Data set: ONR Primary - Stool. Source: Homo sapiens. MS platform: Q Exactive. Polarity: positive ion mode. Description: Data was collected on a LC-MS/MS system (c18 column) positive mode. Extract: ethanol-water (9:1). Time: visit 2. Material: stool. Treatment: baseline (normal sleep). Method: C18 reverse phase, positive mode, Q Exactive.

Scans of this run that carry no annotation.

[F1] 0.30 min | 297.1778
[154.0838, 543]
[166.0838, 1000]
[167.0869, 35]
[297.1777, 118]

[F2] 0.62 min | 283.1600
[83.0604, 932]
[110.9732, 611]
[183.1123, 1000]

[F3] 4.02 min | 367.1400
[111.8982, 55]
[199.1326, 304]
[200.1360, 71]
[307.1137, 127]
[367.1363, 1000]

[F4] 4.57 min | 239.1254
[72.1052, 44]
[74.9261, 45]
[81.0700, 93]
[84.0812, 46]
[86.0875, 50]
[89.0599, 90]
[91.0543, 50]
[93.0699, 107]
[95.0859, 71]
[107.0859, 70]
[119.0855, 88]
[127.1137, 46]
[133.1010, 66]
[142.8732, 55]
[177.8241, 48]
[183.1382, 78]
[239.1253, 1000]

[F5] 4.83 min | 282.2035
[54.0670, 37]
[61.0170, 44]
[67.0546, 45]
[119.0857, 48]
[201.8811, 46]
[282.2032, 1000]

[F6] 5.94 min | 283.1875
[67.0545, 62]
[69.0702, 42]
[79.0545, 49]
[81.0700, 57]
[83.0858, 45]
[89.0599, 41]
[93.0696, 54]
[95.0293, 27]
[95.0854, 48]
[107.0854, 59]
[109.1010, 51]
[117.0698, 38]
[121.1009, 34]
[127.0580, 28]
[135.1162, 30]
[135.9310, 27]
[159.1168, 34]
[283.1865, 1000]

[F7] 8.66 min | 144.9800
[62.9294, 180]
[103.9554, 144]
[121.9660, 1000]
[144.9820, 30]
